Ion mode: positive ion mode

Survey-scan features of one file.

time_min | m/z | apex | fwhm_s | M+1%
16.81 | 730.657 | 3.2e1 | 6 | -
16.81 | 523.464 | 3.0e1 | 8 | -
16.81 | 748.665 | 2.5e1 | 5 | -
16.81 | 102.135 | 2.3e1 | 5 | -
16.81 | 765.427 | 1.5e1 | 6 | -
16.82 | 677.616 | 4.9e1 | 12 | -
16.82 | 524.485 | 4.4e1 | 6 | -
16.82 | 273.163 | 4.1e1 | 8 | -
16.82 | 229.133 | 3.4e1 | 8 | -
16.82 | 485.317 | 1.4e1 | 4 | -
16.83 | 609.550 | 5.0e1 | 5 | -
16.83 | 540.516 | 4.7e1 | 5 | -
16.83 | 659.572 | 3.8e1 | 8 | -
16.83 | 563.500 | 3.4e1 | 6 | -
16.83 | 542.536 | 2.1e1 | 4 | -
16.84 | 686.591 | 4.0e1 | 5 | -
16.84 | 742.626 | 1.9e1 | 4 | -
16.84 | 102.100 | 1.7e1 | 6 | -
16.84 | 186.147 | 1.6e1 | 3 | -
16.84 | 552.510 | 5.9e1 | 12 | -
16.84 | 621.577 | 5.5e1 | 4 | -
16.84 | 391.268 | 5.0e1 | 4 | -
16.84 | 645.559 | 4.2e1 | 6 | -
16.84 | 589.511 | 3.8e1 | 6 | -
16.84 | 520.452 | 3.4e1 | 7 | -
16.84 | 537.486 | 3.3e1 | 4 | -
16.84 | 436.332 | 1.9e1 | 4 | -
16.85 | 603.521 | 4.6e1 | 14 | -
16.85 | 158.966 | 4.3e1 | 17 | -
16.85 | 539.487 | 3.4e1 | 6 | -
16.85 | 510.472 | 3.1e1 | 7 | -
16.85 | 569.549 | 2.5e1 | 6 | -
16.86 | 670.575 | 4.1e1 | 9 | -
16.86 | 587.496 | 4.0e1 | 7 | -
16.86 | 667.645 | 2.9e1 | 6 | -
16.86 | 532.453 | 2.3e1 | 6 | -
16.86 | 326.859 | 2.0e1 | 10 | -
16.87 | 619.541 | 5.3e1 | 4 | -
16.87 | 574.493 | 5.0e1 | 18 | -
16.87 | 689.646 | 2.6e1 | 3 | -
16.87 | 541.507 | 2.2e1 | 8 | -
16.87 | 518.429 | 1.8e1 | 4 | -
16.87 | 470.444 | 1.5e1 | 9 | -
16.87 | 479.400 | 1.0e1 | 4 | -
16.88 | 692.633 | 5.7e1 | 4 | -
16.88 | 550.501 | 5.3e1 | 3 | -
16.88 | 581.535 | 4.9e1 | 6 | -
16.88 | 684.587 | 4.5e1 | 4 | -
16.88 | 534.472 | 3.8e1 | 6 | -
16.88 | 599.494 | 3.5e1 | 4 | -
16.88 | 710.616 | 3.0e1 | 4 | -
16.88 | 182.186 | 2.8e1 | 4 | -
16.88 | 738.656 | 2.6e1 | 4 | -
16.88 | 509.446 | 2.0e1 | 8 | -
16.89 | 688.615 | 5.3e1 | 3 | -
16.89 | 601.480 | 3.2e1 | 6 | -
16.89 | 508.445 | 2.9e1 | 4 | -
16.89 | 171.146 | 8.1e0 | 4 | -
16.90 | 674.609 | 5.4e1 | 6 | -
16.90 | 593.529 | 5.3e1 | 9 | -
16.90 | 549.487 | 4.8e1 | 8 | -
16.90 | 469.898 | 2.5e1 | 15 | -
16.90 | 530.428 | 1.7e1 | 6 | -
16.90 | 548.479 | 5.1e1 | 6 | -
16.90 | 687.597 | 3.7e1 | 3 | -
16.90 | 510.456 | 3.6e1 | 3 | -
16.90 | 719.631 | 2.8e1 | 5 | -
16.91 | 538.506 | 4.6e1 | 4 | -
16.91 | 702.616 | 4.2e1 | 2 | -
16.91 | 551.485 | 4.1e1 | 6 | -
16.91 | 553.518 | 3.7e1 | 7 | -
16.91 | 399.291 | 1.6e1 | 4 | -
16.91 | 301.137 | 1.5e1 | 4 | -
16.92 | 658.565 | 5.9e1 | 8 | -
16.92 | 391.264 | 5.0e1 | 12 | -
16.92 | 665.612 | 3.8e1 | 7 | -
16.92 | 601.509 | 3.6e1 | 7 | -
16.92 | 535.461 | 3.3e1 | 6 | -
16.92 | 682.572 | 3.0e1 | 3 | -
16.92 | 759.664 | 2.2e1 | 2 | -
16.92 | 756.675 | 1.8e1 | 7 | -
16.93 | 524.486 | 4.5e1 | 3 | -
16.93 | 658.586 | 4.2e1 | 4 | -
16.93 | 393.282 | 4.1e1 | 2 | -
16.93 | 537.477 | 3.7e1 | 3 | -
16.93 | 612.489 | 3.2e1 | 3 | -
16.93 | 573.468 | 3.1e1 | 8 | -
16.93 | 430.899 | 2.8e1 | 13 | -
16.93 | 542.538 | 2.3e1 | 4 | -
16.93 | 480.418 | 1.8e1 | 5 | -
16.93 | 504.419 | 1.7e1 | 3 | -
16.94 | 635.581 | 5.6e1 | 6 | -
16.94 | 690.623 | 5.3e1 | 6 | -
16.94 | 579.527 | 4.5e1 | 4 | -
16.94 | 144.982 | 4.3e1 | 4 | -
16.94 | 589.495 | 4.0e1 | 3 | -
16.94 | 673.580 | 3.9e1 | 3 | -
16.94 | 534.454 | 3.7e1 | 4 | -
16.94 | 539.491 | 2.9e1 | 5 | -
16.95 | 662.597 | 5.9e1 | 5 | -
